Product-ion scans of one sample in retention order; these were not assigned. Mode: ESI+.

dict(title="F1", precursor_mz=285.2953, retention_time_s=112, peak_mz=[247.245, 243.230, 201.185, 181.162, 163.147, 145.122, 135.115, 125.097, 123.114, 103.075], abundance=[0.78, 0.68, 1.00, 0.84, 0.61, 0.90, 0.61, 0.88, 0.61, 0.65])

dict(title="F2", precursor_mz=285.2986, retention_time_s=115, peak_mz=[244.230, 233.214, 229.212, 181.158, 159.137, 149.130, 135.117, 131.107, 121.099, 117.092], abundance=[0.91, 0.74, 0.57, 0.84, 0.56, 0.66, 0.87, 0.65, 0.59, 1.00])

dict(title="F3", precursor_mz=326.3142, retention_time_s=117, peak_mz=[303.286, 287.287, 286.282, 285.278, 267.267, 249.254, 215.196, 137.129, 111.114, 101.060], abundance=[0.19, 0.05, 0.18, 1.00, 0.20, 0.05, 0.07, 0.05, 0.05, 0.05])

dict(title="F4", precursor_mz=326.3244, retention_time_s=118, peak_mz=[304.290, 303.290, 286.281, 285.278, 267.268, 249.258, 205.193, 139.110, 127.149, 109.101], abundance=[0.08, 0.28, 0.24, 1.00, 0.17, 0.06, 0.06, 0.05, 0.05, 0.08])

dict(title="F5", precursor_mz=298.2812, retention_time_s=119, peak_mz=[276.261, 275.258, 258.250, 257.247, 240.241, 239.233, 153.126, 103.076, 101.060, 95.086], abundance=[0.13, 0.24, 0.21, 1.00, 0.07, 0.19, 0.06, 0.08, 0.05, 0.05])

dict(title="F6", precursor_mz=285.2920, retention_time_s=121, peak_mz=[243.235, 215.200, 187.168, 163.147, 139.113, 135.116, 127.150, 117.093, 111.081, 103.075], abundance=[0.69, 0.70, 0.57, 0.51, 0.79, 0.64, 0.54, 0.88, 0.76, 1.00])

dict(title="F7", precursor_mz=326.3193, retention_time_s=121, peak_mz=[304.291, 303.287, 287.284, 286.283, 285.279, 268.273, 267.267, 247.244, 153.129, 109.101], abundance=[0.05, 0.25, 0.08, 0.20, 1.00, 0.11, 0.22, 0.05, 0.05, 0.08])

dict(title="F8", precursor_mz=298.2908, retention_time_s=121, peak_mz=[277.264, 276.258, 275.257, 258.252, 257.248, 240.241, 239.236, 187.170, 123.116, 109.102], abundance=[0.04, 0.04, 0.24, 0.17, 1.00, 0.06, 0.23, 0.05, 0.04, 0.06])

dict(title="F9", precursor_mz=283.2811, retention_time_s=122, peak_mz=[215.201, 209.190, 205.185, 201.185, 191.179, 173.150, 149.132, 139.113, 125.096, 103.076], abundance=[0.55, 0.59, 0.52, 0.91, 0.62, 0.59, 0.79, 0.95, 0.60, 1.00])

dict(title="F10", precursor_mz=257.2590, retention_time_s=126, peak_mz=[187.171, 181.152, 159.136, 135.116, 125.133, 117.091, 109.100, 103.076, 101.058, 97.100], abundance=[0.31, 0.31, 0.48, 0.39, 0.27, 0.31, 0.24, 1.00, 0.37, 0.27])

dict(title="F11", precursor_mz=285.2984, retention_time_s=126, peak_mz=[283.149, 247.240, 201.184, 187.169, 171.103, 149.129, 135.120, 131.106, 115.076, 103.076], abundance=[1.00, 1.00, 0.58, 0.60, 0.77, 0.67, 0.77, 0.65, 0.58, 0.77])

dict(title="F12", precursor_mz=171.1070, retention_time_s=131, peak_mz=[169.048, 168.979, 156.040, 155.106, 143.027, 141.055, 130.969, 128.952, 123.078, 117.068], abundance=[0.98, 0.37, 0.45, 0.65, 0.48, 1.00, 0.37, 0.70, 0.38, 0.42])

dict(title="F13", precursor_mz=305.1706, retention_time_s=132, peak_mz=[303.178, 285.278, 265.115, 239.059, 225.089, 210.151, 169.070, 138.068, 137.058, 113.062], abundance=[0.32, 0.56, 0.27, 0.22, 0.21, 0.29, 0.23, 0.33, 1.00, 0.26])

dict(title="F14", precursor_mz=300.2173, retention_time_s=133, peak_mz=[285.276, 277.264, 275.259, 258.250, 257.247, 240.241, 239.234, 237.217, 137.059, 117.093], abundance=[0.13, 0.11, 0.35, 0.27, 1.00, 0.10, 0.25, 0.09, 0.32, 0.13])

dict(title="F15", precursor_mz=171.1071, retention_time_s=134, peak_mz=[169.045, 161.962, 153.127, 153.085, 148.979, 146.080, 133.068, 130.966, 130.165, 115.054], abundance=[0.70, 0.85, 0.67, 0.70, 0.70, 0.70, 0.73, 0.67, 1.00, 0.61])

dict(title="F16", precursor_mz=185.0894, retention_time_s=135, peak_mz=[170.059, 169.084, 154.063, 153.053, 141.960, 141.092, 127.096, 125.057, 123.081, 123.045], abundance=[0.15, 0.13, 0.27, 1.00, 0.11, 0.13, 0.12, 0.15, 0.22, 0.37])

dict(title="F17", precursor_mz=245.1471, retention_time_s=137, peak_mz=[211.131, 198.128, 197.127, 193.124, 153.091, 149.101, 133.105, 132.100, 107.087, 107.058], abundance=[0.52, 0.52, 1.00, 0.45, 0.43, 0.49, 0.39, 0.55, 0.38, 0.38])

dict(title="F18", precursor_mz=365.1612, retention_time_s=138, peak_mz=[363.157, 301.108, 229.071, 185.080, 183.086, 173.129, 167.067, 145.086, 138.061, 121.086], abundance=[1.00, 0.64, 0.73, 0.76, 0.61, 0.73, 0.79, 0.64, 0.76, 0.61])

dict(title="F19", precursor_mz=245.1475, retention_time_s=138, peak_mz=[224.937, 212.132, 198.135, 197.131, 193.129, 188.064, 169.129, 153.090, 145.101, 132.979], abundance=[0.39, 0.70, 0.39, 0.95, 0.42, 0.47, 0.37, 1.00, 0.37, 0.37])

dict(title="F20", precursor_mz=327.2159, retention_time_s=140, peak_mz=[304.291, 303.288, 286.282, 285.278, 268.273, 267.268, 201.186, 177.110, 133.089, 97.101], abundance=[0.09, 0.30, 0.28, 1.00, 0.13, 0.14, 0.07, 0.08, 0.20, 0.10])

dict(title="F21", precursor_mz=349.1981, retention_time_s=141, peak_mz=[347.290, 290.996, 269.113, 262.154, 238.135, 212.089, 211.092, 181.055, 151.091, 111.042], abundance=[1.00, 0.79, 0.68, 0.71, 0.76, 0.71, 0.74, 0.65, 0.71, 0.71])

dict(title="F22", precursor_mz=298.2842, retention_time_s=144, peak_mz=[275.258, 258.250, 257.248, 239.235, 237.222, 237.090, 201.191, 163.141, 151.150, 103.075], abundance=[0.34, 0.37, 1.00, 0.20, 0.11, 0.11, 0.12, 0.08, 0.09, 0.09])

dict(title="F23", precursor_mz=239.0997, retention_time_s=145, peak_mz=[202.153, 159.972, 141.089, 133.105, 128.066, 123.122, 117.089, 117.072, 109.100, 95.085], abundance=[0.38, 0.43, 0.42, 0.40, 0.42, 0.45, 0.38, 0.42, 1.00, 0.87])

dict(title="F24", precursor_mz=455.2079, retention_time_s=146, peak_mz=[453.343, 453.205, 372.834, 241.148, 241.090, 239.089, 238.132, 235.098, 219.101, 141.115], abundance=[0.23, 0.08, 0.07, 0.11, 0.14, 1.00, 0.07, 0.07, 0.07, 0.07])

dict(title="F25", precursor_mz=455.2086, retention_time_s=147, peak_mz=[453.334, 453.225, 277.146, 269.131, 267.154, 241.139, 241.097, 240.096, 239.089, 125.000], abundance=[0.22, 0.10, 0.07, 0.11, 0.11, 0.17, 0.09, 0.34, 1.00, 0.09])

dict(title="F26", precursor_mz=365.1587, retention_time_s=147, peak_mz=[362.251, 304.204, 285.280, 251.081, 243.102, 233.030, 171.079, 165.087, 139.114], abundance=[0.60, 0.76, 0.88, 0.96, 0.80, 0.80, 0.84, 0.92, 1.00])

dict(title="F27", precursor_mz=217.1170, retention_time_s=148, peak_mz=[199.096, 198.072, 196.974, 174.131, 174.083, 173.081, 155.070, 154.095, 111.043, 101.058], abundance=[0.26, 0.09, 0.10, 0.11, 0.18, 1.00, 0.60, 0.08, 0.31, 0.10])

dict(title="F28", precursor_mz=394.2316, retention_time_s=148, peak_mz=[269.040, 254.026, 241.114, 235.092, 186.128, 167.029, 151.045, 149.022, 139.053, 121.029], abundance=[0.92, 0.85, 0.81, 0.88, 0.73, 1.00, 0.73, 0.96, 0.77, 0.73])

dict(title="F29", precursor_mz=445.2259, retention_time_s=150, peak_mz=[436.471, 266.142, 265.144, 247.131, 217.127, 211.115, 189.044, 159.078, 123.080, 111.044], abundance=[0.09, 0.25, 1.00, 0.30, 0.09, 0.15, 0.09, 0.16, 0.16, 0.08])

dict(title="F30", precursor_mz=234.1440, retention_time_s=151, peak_mz=[223.993, 218.109, 217.107, 213.174, 203.087, 202.071, 181.082, 174.099, 173.079, 155.071], abundance=[0.11, 0.19, 1.00, 0.08, 0.10, 0.09, 0.08, 0.11, 0.33, 0.34])

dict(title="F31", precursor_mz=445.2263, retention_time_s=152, peak_mz=[266.145, 265.143, 235.130, 183.119, 175.078, 159.078, 156.098, 145.098, 135.080, 128.064], abundance=[0.13, 1.00, 0.09, 0.11, 0.18, 0.09, 0.08, 0.14, 0.10, 0.09])

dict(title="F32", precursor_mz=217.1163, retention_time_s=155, peak_mz=[199.095, 197.124, 189.088, 174.088, 173.080, 172.129, 155.070, 153.134, 111.044, 99.043], abundance=[0.07, 0.09, 0.14, 0.08, 1.00, 0.08, 0.63, 0.07, 0.28, 0.10])

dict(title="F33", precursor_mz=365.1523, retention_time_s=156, peak_mz=[363.209, 282.994, 257.192, 250.156, 248.041, 204.125, 167.144, 150.020, 145.070, 143.084], abundance=[1.00, 0.49, 0.51, 0.53, 0.51, 0.60, 0.49, 0.49, 0.53, 0.82])

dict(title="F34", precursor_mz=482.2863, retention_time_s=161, peak_mz=[329.070, 280.135, 269.164, 268.161, 267.157, 267.126, 265.142, 181.051, 142.066, 137.061], abundance=[0.27, 0.29, 0.27, 0.29, 1.00, 0.51, 0.37, 0.43, 0.27, 0.28])

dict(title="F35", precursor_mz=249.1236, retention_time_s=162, peak_mz=[189.085, 187.076, 171.077, 161.097, 159.081, 157.066, 141.070, 129.071, 128.061, 115.054], abundance=[0.41, 0.59, 0.51, 0.48, 0.49, 0.69, 0.72, 0.53, 0.82, 1.00])

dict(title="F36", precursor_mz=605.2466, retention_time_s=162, peak_mz=[603.211, 602.234, 588.334, 365.139, 267.155, 250.108, 249.116, 244.124, 126.065, 98.976], abundance=[0.84, 0.90, 1.00, 0.84, 0.71, 0.94, 0.90, 0.71, 0.81, 0.74])

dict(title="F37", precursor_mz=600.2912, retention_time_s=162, peak_mz=[267.123, 251.127, 250.115, 249.112, 231.106, 221.085, 204.076, 189.093, 187.074, 159.081], abundance=[0.35, 0.11, 0.20, 1.00, 0.11, 0.07, 0.10, 0.06, 0.14, 0.08])

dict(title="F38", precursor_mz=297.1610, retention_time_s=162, peak_mz=[297.163, 279.141, 275.258, 258.248, 257.247, 239.236, 239.089, 225.089, 211.076, 131.107], abundance=[0.13, 0.22, 0.41, 0.18, 1.00, 0.16, 0.12, 0.13, 0.12, 0.12])

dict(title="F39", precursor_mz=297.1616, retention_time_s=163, peak_mz=[279.133, 276.264, 275.260, 258.253, 257.247, 240.233, 239.238, 239.088, 147.101, 103.072], abundance=[0.14, 0.18, 0.17, 0.21, 1.00, 0.12, 0.24, 0.30, 0.11, 0.10])

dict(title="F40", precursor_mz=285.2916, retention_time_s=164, peak_mz=[283.150, 283.114, 265.253, 168.143, 153.125, 149.134, 135.115, 125.095, 117.090, 103.076], abundance=[0.68, 1.00, 0.83, 0.71, 0.68, 0.95, 0.99, 0.71, 0.72, 0.72])

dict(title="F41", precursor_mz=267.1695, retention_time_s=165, peak_mz=[265.139, 250.087, 229.214, 217.095, 205.087, 191.101, 173.061, 155.049, 115.055, 95.084], abundance=[1.00, 0.42, 0.63, 0.47, 0.77, 0.50, 0.50, 0.45, 0.67, 0.52])

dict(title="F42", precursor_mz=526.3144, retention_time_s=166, peak_mz=[365.136, 281.136, 267.157, 194.091, 185.081, 181.050, 151.992, 140.047, 137.062, 93.072], abundance=[1.00, 0.73, 1.00, 0.52, 0.64, 0.55, 0.57, 0.75, 1.00, 0.52])

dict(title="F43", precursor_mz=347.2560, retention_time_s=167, peak_mz=[308.924, 209.109, 203.126, 186.118, 185.114, 163.076, 153.072, 153.048, 137.058, 105.068], abundance=[0.08, 0.08, 0.09, 0.20, 1.00, 0.08, 0.08, 0.08, 0.15, 0.10])

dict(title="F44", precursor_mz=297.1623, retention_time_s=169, peak_mz=[295.154, 279.138, 275.257, 258.250, 257.249, 239.236, 237.088, 137.135, 109.101, 103.076], abundance=[0.08, 0.09, 0.24, 0.14, 1.00, 0.29, 0.08, 0.11, 0.07, 0.08])

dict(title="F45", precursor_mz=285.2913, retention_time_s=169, peak_mz=[283.148, 283.117, 266.158, 224.773, 173.153, 135.116, 123.111, 117.089, 103.075, 101.062], abundance=[0.38, 1.00, 0.57, 0.36, 0.61, 0.51, 0.55, 0.51, 0.36, 0.51])

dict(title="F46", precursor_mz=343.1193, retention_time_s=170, peak_mz=[325.093, 199.059, 182.051, 181.049, 164.081, 163.075, 153.054, 140.048, 137.063, 105.033], abundance=[0.17, 0.09, 0.08, 1.00, 0.12, 0.23, 0.08, 0.11, 0.09, 0.10])

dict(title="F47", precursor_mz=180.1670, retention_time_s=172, peak_mz=[176.985, 170.079, 163.132, 153.052, 147.045, 134.086, 133.103, 107.070, 101.097, 97.968], abundance=[0.09, 0.08, 1.00, 0.17, 0.14, 0.08, 0.07, 0.42, 0.09, 0.09])

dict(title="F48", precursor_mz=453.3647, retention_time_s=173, peak_mz=[451.231, 436.321, 435.337, 364.146, 289.168, 265.115, 257.248, 182.153, 100.111, 98.096], abundance=[0.38, 0.32, 0.50, 0.33, 0.28, 0.30, 0.43, 1.00, 0.83, 0.32])

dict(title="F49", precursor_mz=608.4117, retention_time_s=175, peak_mz=[592.360, 591.357, 547.322, 441.277, 371.226, 365.141, 309.162, 267.158, 221.141, 133.088], abundance=[0.31, 1.00, 0.18, 0.15, 0.19, 0.25, 0.22, 0.83, 0.22, 0.23])

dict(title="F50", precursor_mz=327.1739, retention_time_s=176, peak_mz=[303.287, 286.284, 285.279, 268.279, 267.268, 187.165, 179.180, 163.073, 137.061, 133.082], abundance=[0.22, 0.22, 1.00, 0.07, 0.23, 0.07, 0.07, 0.07, 0.13, 0.08])

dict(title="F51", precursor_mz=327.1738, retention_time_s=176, peak_mz=[303.286, 295.132, 286.281, 285.280, 267.264, 249.255, 163.076, 149.060, 137.058, 109.099], abundance=[0.27, 0.17, 0.33, 1.00, 0.22, 0.15, 0.30, 0.18, 0.37, 0.23])

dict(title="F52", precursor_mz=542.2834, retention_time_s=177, peak_mz=[539.170, 498.484, 345.169, 328.164, 327.159, 296.144, 295.129, 267.156, 199.062, 137.060], abundance=[0.12, 0.13, 0.18, 0.14, 1.00, 0.10, 0.15, 0.10, 0.11, 0.96])

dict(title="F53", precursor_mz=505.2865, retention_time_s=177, peak_mz=[373.220, 267.151, 212.175, 211.169, 209.153, 193.157, 181.053, 175.147, 135.117, 109.103], abundance=[0.15, 0.10, 0.12, 1.00, 0.14, 0.24, 0.08, 0.15, 0.23, 0.12])

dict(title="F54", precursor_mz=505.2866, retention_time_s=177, peak_mz=[374.224, 373.222, 212.173, 211.169, 193.159, 175.148, 151.149, 135.116, 119.085, 109.101], abundance=[0.04, 0.15, 0.14, 1.00, 0.11, 0.04, 0.04, 0.08, 0.04, 0.05])

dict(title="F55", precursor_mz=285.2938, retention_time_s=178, peak_mz=[283.117, 229.213, 209.117, 163.148, 159.137, 154.124, 135.116, 125.096, 117.090, 95.085], abundance=[0.70, 0.88, 0.68, 0.80, 0.88, 0.65, 1.00, 0.95, 0.90, 0.92])

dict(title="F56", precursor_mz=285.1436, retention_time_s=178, peak_mz=[283.115, 278.169, 269.136, 231.100, 189.093, 171.139, 139.109, 125.095, 115.078, 95.081], abundance=[1.00, 0.61, 0.98, 0.61, 0.59, 0.78, 0.95, 0.93, 0.71, 0.59])

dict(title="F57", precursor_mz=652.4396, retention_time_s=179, peak_mz=[636.384, 635.388, 395.207, 393.190, 337.106, 309.167, 285.128, 181.046, 177.110, 133.083], abundance=[0.36, 1.00, 0.22, 0.32, 0.39, 0.23, 0.48, 0.25, 0.39, 0.73])

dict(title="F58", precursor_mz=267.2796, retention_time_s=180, peak_mz=[265.144, 263.085, 249.150, 210.119, 209.119, 205.087, 189.102, 173.062, 165.087, 107.085], abundance=[1.00, 0.34, 0.44, 0.32, 0.49, 0.29, 0.31, 0.37, 0.36, 0.37])

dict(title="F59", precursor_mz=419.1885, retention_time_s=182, peak_mz=[401.160, 383.147, 265.110, 235.097, 217.086, 205.085, 190.062, 167.070, 145.065, 117.071], abundance=[0.25, 0.36, 0.35, 0.42, 0.48, 1.00, 0.26, 0.42, 0.32, 0.22])

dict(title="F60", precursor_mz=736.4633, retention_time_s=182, peak_mz=[721.402, 720.404, 719.409, 576.161, 367.216, 305.138, 297.151, 246.082, 143.091, 121.103], abundance=[0.36, 0.43, 1.00, 0.31, 0.30, 0.31, 0.30, 0.35, 0.31, 0.30])

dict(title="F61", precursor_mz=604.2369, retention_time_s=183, peak_mz=[415.162, 402.162, 401.159, 265.105, 245.071, 227.057, 209.043, 205.083, 167.070, 119.086], abundance=[0.88, 0.46, 0.77, 0.70, 0.56, 0.88, 0.49, 1.00, 0.46, 0.46])

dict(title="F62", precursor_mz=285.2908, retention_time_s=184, peak_mz=[283.149, 265.253, 263.080, 261.038, 209.116, 195.173, 177.165, 173.155, 153.125, 115.073], abundance=[1.00, 0.59, 0.56, 0.88, 0.55, 0.60, 0.77, 0.64, 0.56, 0.56])

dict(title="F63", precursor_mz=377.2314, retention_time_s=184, peak_mz=[248.139, 190.117, 189.113, 172.106, 171.102, 150.063, 148.047, 135.080, 125.098, 124.077], abundance=[0.21, 0.15, 0.72, 0.08, 1.00, 0.07, 0.07, 0.08, 0.11, 0.07])

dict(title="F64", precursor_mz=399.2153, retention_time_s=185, peak_mz=[397.171, 396.201, 383.164, 295.146, 212.099, 211.094, 173.061, 166.095, 151.072, 133.088], abundance=[0.05, 0.05, 0.10, 0.04, 0.12, 1.00, 0.04, 0.06, 0.04, 0.06])

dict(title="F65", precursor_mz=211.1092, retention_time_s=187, peak_mz=[209.080, 150.062, 149.060, 135.117, 125.986, 111.044, 109.103, 106.038, 105.033, 99.043], abundance=[0.05, 0.15, 1.00, 0.04, 0.05, 0.06, 0.05, 0.10, 0.38, 0.04])

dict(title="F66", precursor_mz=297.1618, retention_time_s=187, peak_mz=[279.140, 275.257, 258.250, 257.248, 239.238, 237.092, 177.094, 131.047, 109.107, 107.049], abundance=[0.20, 0.34, 0.19, 1.00, 0.25, 0.10, 0.15, 0.11, 0.09, 0.31])

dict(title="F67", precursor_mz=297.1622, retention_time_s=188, peak_mz=[279.136, 276.261, 275.257, 258.250, 257.248, 239.239, 237.089, 181.064, 173.153, 132.052], abundance=[0.25, 0.15, 0.42, 0.23, 1.00, 0.21, 0.16, 0.16, 0.11, 0.12])

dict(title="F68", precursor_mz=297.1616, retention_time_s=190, peak_mz=[279.138, 275.258, 261.125, 258.251, 257.246, 239.235, 237.091, 211.075, 153.129, 131.050], abundance=[0.27, 0.15, 0.10, 0.14, 1.00, 0.18, 0.16, 0.14, 0.07, 0.07])

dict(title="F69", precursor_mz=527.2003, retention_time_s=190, peak_mz=[525.243, 516.352, 405.122, 357.137, 343.102, 199.058, 185.081, 182.055, 181.050, 153.053], abundance=[0.11, 0.10, 0.09, 0.09, 0.17, 0.13, 0.29, 0.12, 1.00, 0.10])

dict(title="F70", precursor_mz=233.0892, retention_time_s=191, peak_mz=[231.101, 217.106, 210.191, 199.027, 193.969, 187.136, 173.081, 155.070, 147.033, 126.042], abundance=[0.36, 1.00, 0.27, 0.23, 0.21, 0.23, 0.54, 0.23, 0.23, 0.26])

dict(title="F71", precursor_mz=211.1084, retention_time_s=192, peak_mz=[191.105, 184.005, 171.056, 150.061, 149.060, 123.043, 105.068, 105.033, 95.085, 85.100], abundance=[0.04, 0.04, 0.04, 0.13, 1.00, 0.04, 0.04, 0.40, 0.04, 0.04])

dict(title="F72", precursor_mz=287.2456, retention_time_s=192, peak_mz=[285.278, 215.200, 187.166, 185.171, 184.169, 150.143, 135.118, 117.091, 103.076, 101.057], abundance=[0.44, 0.11, 0.05, 0.15, 1.00, 0.06, 0.06, 0.06, 0.07, 0.07])

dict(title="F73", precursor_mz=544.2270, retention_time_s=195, peak_mz=[498.493, 343.102, 337.105, 233.078, 199.058, 185.079, 182.055, 181.050, 153.055, 133.086], abundance=[0.21, 0.25, 0.41, 0.13, 0.28, 0.30, 0.18, 1.00, 0.10, 0.13])

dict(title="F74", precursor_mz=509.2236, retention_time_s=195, peak_mz=[344.106, 343.102, 299.152, 213.110, 199.061, 182.051, 181.049, 157.096, 153.055, 140.046], abundance=[0.14, 0.22, 0.09, 0.07, 0.14, 0.19, 1.00, 0.09, 0.10, 0.11])

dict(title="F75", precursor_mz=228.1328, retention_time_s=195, peak_mz=[212.099, 211.097, 207.167, 155.116, 150.063, 149.060, 127.074, 124.960, 111.082, 105.034], abundance=[0.04, 0.06, 0.04, 0.04, 0.24, 1.00, 0.03, 0.04, 0.03, 0.39])

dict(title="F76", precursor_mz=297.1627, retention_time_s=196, peak_mz=[279.137, 275.256, 258.250, 257.247, 239.238, 211.081, 199.074, 133.065, 131.049, 105.068], abundance=[0.50, 0.25, 0.42, 1.00, 0.15, 0.17, 0.14, 0.15, 0.10, 0.11])

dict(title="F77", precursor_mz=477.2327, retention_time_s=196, peak_mz=[468.799, 298.152, 297.147, 279.139, 233.104, 233.078, 223.074, 211.076, 199.073, 191.086], abundance=[0.13, 0.17, 1.00, 0.48, 0.14, 0.21, 0.17, 0.17, 0.19, 0.19])

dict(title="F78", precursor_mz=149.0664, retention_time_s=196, peak_mz=[132.006, 128.023, 106.037, 105.033], abundance=[0.18, 0.19, 0.13, 1.00])

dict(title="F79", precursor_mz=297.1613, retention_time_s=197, peak_mz=[279.137, 275.256, 258.248, 257.248, 239.238, 237.089, 211.072, 133.066, 123.115, 107.050], abundance=[0.43, 0.28, 0.31, 1.00, 0.21, 0.15, 0.19, 0.48, 0.17, 0.17])

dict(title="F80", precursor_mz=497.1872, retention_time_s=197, peak_mz=[313.089, 298.153, 295.076, 253.071, 251.103, 185.080, 169.049, 153.058, 152.045, 151.039], abundance=[0.31, 0.18, 0.33, 0.13, 0.12, 0.25, 0.21, 0.14, 0.16, 1.00])

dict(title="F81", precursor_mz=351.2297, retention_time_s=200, peak_mz=[349.161, 289.130, 279.125, 278.179, 241.154, 235.109, 219.069, 203.084, 147.103, 97.063], abundance=[1.00, 0.40, 0.39, 0.33, 0.34, 0.37, 0.34, 0.34, 0.34, 0.46])

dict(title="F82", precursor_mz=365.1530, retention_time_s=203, peak_mz=[363.216, 363.176, 358.668, 309.163, 296.062, 288.131, 267.077, 251.125, 193.042, 127.992], abundance=[0.49, 0.45, 0.31, 0.36, 0.32, 0.29, 0.29, 1.00, 0.33, 0.29])

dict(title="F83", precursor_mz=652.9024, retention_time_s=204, peak_mz=[651.398, 650.905, 650.399, 644.867, 644.363, 642.388, 621.289, 481.272, 337.104, 133.085], abundance=[0.46, 1.00, 0.75, 0.30, 0.84, 0.64, 0.28, 0.28, 0.38, 0.39])

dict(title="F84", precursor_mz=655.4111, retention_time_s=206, peak_mz=[649.168, 383.197, 375.268, 339.150, 239.147, 177.131, 157.081, 113.056, 107.073, 95.052], abundance=[0.66, 0.59, 0.59, 0.68, 0.75, 0.68, 0.59, 1.00, 0.66, 0.89])

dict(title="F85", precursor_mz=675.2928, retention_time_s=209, peak_mz=[343.104, 327.164, 314.092, 313.093, 287.123, 181.050, 169.049, 152.044, 151.040, 125.057], abundance=[0.12, 0.15, 0.14, 0.71, 0.10, 0.11, 0.10, 0.12, 1.00, 0.12])

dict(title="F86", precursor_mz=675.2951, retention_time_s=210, peak_mz=[365.139, 345.170, 337.105, 327.159, 314.094, 313.093, 169.049, 152.044, 151.038, 137.058], abundance=[0.14, 0.09, 0.11, 0.15, 0.13, 0.44, 0.19, 0.12, 1.00, 0.09])

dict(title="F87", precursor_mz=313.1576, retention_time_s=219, peak_mz=[297.148, 295.132, 278.126, 277.122, 253.086, 237.091, 215.086, 211.076, 149.060, 107.050], abundance=[0.15, 0.36, 0.34, 1.00, 0.53, 0.33, 0.16, 0.56, 0.33, 0.28])

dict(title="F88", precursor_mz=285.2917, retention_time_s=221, peak_mz=[268.145, 235.165, 231.162, 213.147, 183.113, 181.168, 153.126, 149.131, 108.052, 107.049], abundance=[0.65, 0.65, 0.72, 1.00, 0.65, 0.60, 0.79, 0.84, 0.91, 0.77])

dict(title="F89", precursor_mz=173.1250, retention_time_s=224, peak_mz=[156.109, 155.105, 137.098, 128.115, 127.110, 119.087, 117.070, 109.100, 95.085, 93.069], abundance=[0.10, 1.00, 0.27, 0.13, 0.07, 0.15, 0.07, 0.32, 0.30, 0.08])

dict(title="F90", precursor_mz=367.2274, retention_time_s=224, peak_mz=[365.227, 365.196, 365.135, 347.135, 283.038, 268.153, 267.159, 233.227, 195.100, 137.040], abundance=[0.10, 0.11, 1.00, 0.07, 0.06, 0.06, 0.11, 0.07, 0.07, 0.07])

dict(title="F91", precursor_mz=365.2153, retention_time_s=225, peak_mz=[363.183, 362.700, 350.186, 311.172, 249.146, 244.053, 203.092, 187.097, 116.063, 112.088], abundance=[1.00, 0.81, 0.75, 0.69, 0.69, 0.72, 0.72, 0.75, 0.72, 0.78])

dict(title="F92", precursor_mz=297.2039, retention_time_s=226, peak_mz=[275.256, 258.250, 257.248, 239.237, 237.091, 209.120, 187.165, 139.107, 131.107, 109.102], abundance=[0.27, 0.12, 1.00, 0.17, 0.10, 0.11, 0.08, 0.09, 0.10, 0.10])

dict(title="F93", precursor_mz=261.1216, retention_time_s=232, peak_mz=[259.262, 245.090, 223.083, 222.080, 210.105, 176.056, 157.004, 149.060, 145.110, 109.102], abundance=[1.00, 0.68, 0.57, 0.59, 0.61, 0.52, 0.68, 0.55, 0.59, 0.61])

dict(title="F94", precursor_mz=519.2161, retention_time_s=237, peak_mz=[507.499, 498.503, 425.250, 424.476, 355.774, 287.116, 283.158, 261.106, 134.109, 99.045], abundance=[0.86, 1.00, 0.83, 0.86, 0.76, 0.76, 0.86, 0.86, 0.76, 0.93])

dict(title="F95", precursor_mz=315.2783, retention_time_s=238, peak_mz=[279.144, 247.165, 229.074, 214.217, 213.206, 212.201, 196.093, 149.060, 107.049, 105.033], abundance=[0.07, 0.06, 0.07, 0.06, 0.14, 1.00, 0.06, 0.19, 0.07, 0.15])

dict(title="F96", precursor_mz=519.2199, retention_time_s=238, peak_mz=[507.493, 464.144, 462.267, 228.914, 219.072, 209.073, 198.142, 195.139, 175.028, 159.115], abundance=[1.00, 0.44, 0.58, 0.42, 0.48, 0.42, 0.50, 0.42, 0.46, 0.48])

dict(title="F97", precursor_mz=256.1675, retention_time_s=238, peak_mz=[213.923, 205.098, 164.078, 163.075, 155.106, 135.115, 135.041, 117.088, 105.034, 89.911], abundance=[0.03, 0.04, 0.26, 1.00, 0.04, 0.04, 0.06, 0.05, 0.23, 0.03])

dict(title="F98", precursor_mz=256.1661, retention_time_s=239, peak_mz=[165.077, 164.078, 163.076, 145.118, 139.119, 117.089, 105.033, 103.076], abundance=[0.02, 0.18, 1.00, 0.03, 0.02, 0.05, 0.11, 0.02])

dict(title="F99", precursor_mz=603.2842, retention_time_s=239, peak_mz=[570.629, 561.841, 374.714, 366.139, 365.136, 269.203, 261.108, 217.116, 177.110, 125.061], abundance=[0.10, 0.08, 0.09, 0.15, 1.00, 0.08, 0.24, 0.08, 0.09, 0.15])

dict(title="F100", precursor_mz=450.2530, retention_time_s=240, peak_mz=[448.229, 435.201, 434.211, 433.208, 335.178, 156.073, 155.070, 127.073, 113.059, 111.044], abundance=[0.05, 0.05, 0.20, 1.00, 0.05, 0.04, 0.16, 0.06, 0.10, 0.07])

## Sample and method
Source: Homo sapiens
Mass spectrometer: maXis
Sample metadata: material: skin swab
Data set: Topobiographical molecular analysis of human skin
